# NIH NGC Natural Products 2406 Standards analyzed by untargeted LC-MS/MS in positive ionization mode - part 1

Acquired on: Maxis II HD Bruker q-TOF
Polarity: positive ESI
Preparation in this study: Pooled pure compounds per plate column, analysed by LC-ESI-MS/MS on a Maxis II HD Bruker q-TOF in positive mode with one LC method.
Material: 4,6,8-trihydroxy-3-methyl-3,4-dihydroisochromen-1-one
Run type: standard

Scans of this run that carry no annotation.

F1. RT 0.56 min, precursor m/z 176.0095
strong (>30%): 86.0040 95.0094 116.0064
medium (5-30%): 74.9749 76.9952 77.9916 86.9949 88.9884 96.0101 104.0133 107.0038 125.0086 134.9806 146.0081

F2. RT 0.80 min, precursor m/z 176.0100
strong (>30%): 95.0096
medium (5-30%): 76.9993 86.0038 86.9940 99.9941 102.9867 104.0146 105.0082 108.9958 116.0057 136.8290 146.0064
weak (<5%): 77.9862 103.9977

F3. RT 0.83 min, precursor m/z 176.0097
strong (>30%): 86.0044 86.9934 95.0087 104.0171 116.0047
medium (5-30%): 76.9983 77.9899 87.9272 96.0029 99.0029 105.0122 111.0009 125.0121 146.0106

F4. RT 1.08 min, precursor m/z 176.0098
strong (>30%): 86.0042 95.0084 104.0145 116.0067
medium (5-30%): 76.9983 77.9877 84.0374 86.9940 96.0066 107.0012 117.0056 125.0123
weak (<5%): 107.1130 118.0015

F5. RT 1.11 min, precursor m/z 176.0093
strong (>30%): 86.0057 95.0102 116.0057
medium (5-30%): 78.9937 87.0025 95.9989 96.9084 99.0056 104.0152 109.9893 117.0090 136.9887 137.0048 146.0091

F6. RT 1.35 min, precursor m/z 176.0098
strong (>30%): 95.0090 104.0133 116.0054
medium (5-30%): 76.9972 77.9860 86.0046 86.9945 96.0023 106.9976 109.0177 116.0296 129.0113 140.9862 146.0081

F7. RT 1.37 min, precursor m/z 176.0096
strong (>30%): 95.0090 104.0143 116.0066
medium (5-30%): 76.9966 85.9886 86.0054 86.9988 87.9986 89.9992 95.9991 102.9550 108.8542 125.0116 146.0072

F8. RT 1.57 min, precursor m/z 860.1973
strong (>30%): 193.0507 211.0609 303.0414 335.0632 477.0720
medium (5-30%): 165.0551 167.0698 195.0530 241.0416 285.0302 344.0657 433.0488 440.0876 459.0617

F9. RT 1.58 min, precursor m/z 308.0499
strong (>30%): 72.0802 231.1734
medium (5-30%): 79.0209 176.9903 189.0170 211.0292 241.0406 250.0796 303.0363

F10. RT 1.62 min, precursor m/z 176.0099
strong (>30%): 86.0023 95.0096 104.0123 116.0052
medium (5-30%): 76.9987 86.9925 87.9908 96.0060 96.9750 108.9891 109.0020 125.0099 137.0036 146.0068

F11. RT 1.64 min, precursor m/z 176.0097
strong (>30%): 95.0092 104.0145
medium (5-30%): 77.9883 86.0030 86.9933 95.9951 97.9974 107.0024 116.0053 125.0100
weak (<5%): 76.9971 102.9553 146.0080

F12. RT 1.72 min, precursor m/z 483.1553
strong (>30%): 151.0391 211.0602
medium (5-30%): 79.0214 95.0502 101.1149 123.0483 125.0252 139.0405 152.0435 155.0689 167.0362 229.0685 243.0864
weak (<5%): 169.0465

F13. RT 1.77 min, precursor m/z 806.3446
strong (>30%): 148.0604 413.1046 415.1101 416.2275
medium (5-30%): 71.0612 84.0439 130.0490 147.1177 215.1415 233.1553 269.1756 414.1100 417.2312 445.0394

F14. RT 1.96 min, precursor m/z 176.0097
strong (>30%): 86.0036 95.0096
medium (5-30%): 76.9997 86.9939 95.9986 104.0117 107.0010 116.0087 118.0001 125.0102 146.0087
weak (<5%): 94.9799 105.9377 113.0031

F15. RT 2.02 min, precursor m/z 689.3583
strong (>30%): 109.1025 165.1670 183.1736 201.1856 219.1963
medium (5-30%): 85.0283 85.0643 95.0856 110.1056 123.1179 302.0499 309.1217 359.7273 381.0269

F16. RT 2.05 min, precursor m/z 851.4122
strong (>30%): 123.1183 183.1735 201.1865 219.1940
medium (5-30%): 85.0289 85.0654 95.0887 109.1021 145.0500 147.0654 165.1649 202.1862 309.1242 808.0071

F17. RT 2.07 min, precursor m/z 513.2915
strong (>30%): 95.0870 109.1014 165.1634 183.1757 201.1852 219.1974
medium (5-30%): 81.0484 81.0713 83.0855 97.0272 97.1020 123.1166 145.1003 202.1875

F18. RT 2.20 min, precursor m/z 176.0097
strong (>30%): 86.0035 95.0091 104.0141
medium (5-30%): 77.0003 77.9879 86.9946 96.0017 109.9851 116.0063 125.0122

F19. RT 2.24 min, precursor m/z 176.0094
strong (>30%): 95.0104 104.0144 116.0054
medium (5-30%): 77.0013 78.9930 86.0053 87.9892 97.9964 117.9946 118.9842 125.0128 146.0068
weak (<5%): 77.9879 86.9968

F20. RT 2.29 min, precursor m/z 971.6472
strong (>30%): 301.1811 441.3013 477.3231
medium (5-30%): 95.0862 113.0965 283.1689 302.1845 303.1956 329.2123 353.2107 423.2911 442.3055 459.3105 478.3262

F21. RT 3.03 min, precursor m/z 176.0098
strong (>30%): 95.0097 104.0138 116.0066
medium (5-30%): 76.9994 86.0042 87.0013 115.9880 146.0083
weak (<5%): 107.9920

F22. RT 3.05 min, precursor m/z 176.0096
strong (>30%): 86.0037 95.0091 104.0144 116.0060
medium (5-30%): 77.0000 96.0002 96.9994 107.0018 118.0069 125.0121 137.0052
weak (<5%): 105.0119 146.0059

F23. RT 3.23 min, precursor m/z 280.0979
strong (>30%): 264.0671 265.0715 280.1014
medium (5-30%): 84.9601 168.0675 178.0660 190.0643 207.0644 208.0773 209.0656 219.0646 234.0579 235.0627 236.0694

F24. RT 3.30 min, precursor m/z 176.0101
strong (>30%): 86.0036 95.0089 104.0132 116.0059
medium (5-30%): 76.9905 77.9744 95.9965 106.9999 108.0123 118.9456 124.9977 125.0136 137.0027 147.0027

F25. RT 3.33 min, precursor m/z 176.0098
strong (>30%): 95.0095 104.0148 116.0066
medium (5-30%): 76.9987 77.9901 86.0018 86.9945 87.9986 95.9989 107.0025 109.9819 125.0104 146.0082 154.9693

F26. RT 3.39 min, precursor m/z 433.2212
strong (>30%): 327.1580 433.2224
medium (5-30%): 328.1633 401.1902

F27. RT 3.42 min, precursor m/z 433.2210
strong (>30%): 327.1569 433.2232
medium (5-30%): 119.0845 135.0795 136.0847 195.0642 196.0693 323.1370 328.1631 401.1951
weak (<5%): 398.2436

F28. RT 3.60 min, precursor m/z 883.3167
strong (>30%): 193.0868 363.1260 453.1521
medium (5-30%): 133.0664 161.0597 165.0879 193.0327 221.0556 349.9756 364.1341 393.1304 452.2409 453.0507 454.1568

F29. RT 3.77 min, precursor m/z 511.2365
strong (>30%): 181.0853 216.1148 247.1339 265.1442
medium (5-30%): 138.0670 139.0424 154.0617 169.0845 173.0991 195.0688 201.0893 209.1183 217.1212 248.1363

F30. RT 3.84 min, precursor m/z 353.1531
strong (>30%): 307.1466 353.1556
medium (5-30%): 81.0720 107.0869 121.0665 141.0151 153.0686 158.0556 158.0723 180.0369 185.0396 207.1133 253.1495 299.1576

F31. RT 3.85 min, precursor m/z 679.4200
strong (>30%): 319.2273 383.1843
medium (5-30%): 251.1116 261.2240 296.1738 301.2160 313.1790 379.1921 380.1842 381.2030 382.2010 384.1629 464.1571 537.3095

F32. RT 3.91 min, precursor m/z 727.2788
strong (>30%): 375.1349
medium (5-30%): 376.1377 377.1320 393.1454

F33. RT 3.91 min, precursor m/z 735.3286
strong (>30%): 375.1358 383.1848
medium (5-30%): 183.0996 271.2314 284.1674 315.0864 323.1606 362.1820 372.2294 379.1866 382.1995 384.1902 409.0591 421.2029

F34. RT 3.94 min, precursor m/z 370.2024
strong (>30%): 198.0923 225.1171 240.1420 269.1781 326.2104 327.2169 370.2045
medium (5-30%): 160.0745 197.0827 199.1016 211.1003 254.1579 325.2169 326.1747

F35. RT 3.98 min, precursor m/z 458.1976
strong (>30%): 458.1996
medium (5-30%): 121.0295 196.0751 224.1097 250.0917 268.0973 320.1640 338.1727 345.0945 369.1054 383.1203 440.1859 441.1831
weak (<5%): 158.0617

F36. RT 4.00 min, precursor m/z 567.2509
strong (>30%): 567.2515
medium (5-30%): 392.1160 449.1832 452.1375 464.2109 477.1821 496.2036 505.1779 509.2094 520.2002 524.2335 537.2033 552.2281
weak (<5%): 538.2079

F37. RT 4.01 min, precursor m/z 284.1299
strong (>30%): 109.1028 169.0513 176.0599 189.0545 190.0572 191.0668 196.0564 225.0596 232.0666 253.0947 255.1087 269.1091 284.1260
medium (5-30%): 108.0387

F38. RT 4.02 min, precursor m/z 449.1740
strong (>30%): 403.1658 404.1748
medium (5-30%): 166.0185 198.0981 232.0634 241.0780 242.0860 259.0931 358.1327 363.2066 391.6720 405.1797 431.1683 449.1749

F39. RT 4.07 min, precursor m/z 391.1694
strong (>30%): 345.1616
medium (5-30%): 166.0184 167.0843 195.1152 223.1124 231.0978 259.0948 267.1733 301.0980 331.1449 346.1691 373.1542
weak (<5%): 225.1269 316.1316

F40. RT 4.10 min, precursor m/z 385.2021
strong (>30%): 313.2123 385.2013
medium (5-30%): 109.1000 119.0850 123.1160 133.0644 143.0847 145.0662 147.0853 161.0985 175.0760 187.0768 213.1302 357.2029

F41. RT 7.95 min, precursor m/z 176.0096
strong (>30%): 86.0040 95.0093 104.0149 116.0070
medium (5-30%): 76.9988 86.9930 95.9988 125.0117 146.0095
weak (<5%): 77.9869 106.9998

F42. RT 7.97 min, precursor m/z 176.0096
strong (>30%): 86.0045 95.0095 116.0055
medium (5-30%): 76.9988 77.9880 86.9956 104.0146 107.0028 125.0112 146.0065
weak (<5%): 108.9965 137.0031

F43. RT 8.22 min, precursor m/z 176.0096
strong (>30%): 86.0044 95.0095 104.0133 116.0067
medium (5-30%): 76.9949
weak (<5%): 134.9783 146.0089

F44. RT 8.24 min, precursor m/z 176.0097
strong (>30%): 86.0031 95.0093 104.0141 116.0053
medium (5-30%): 75.0322 76.9993 86.9890 95.9978 105.0109 106.9993 125.0137

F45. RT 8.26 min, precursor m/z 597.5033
strong (>30%): 528.4999
medium (5-30%): 154.9872 238.8841 390.8408 451.4938 452.0106 472.4730 499.0085 519.4951 520.4969 529.4902 537.5021 538.0000 545.9724
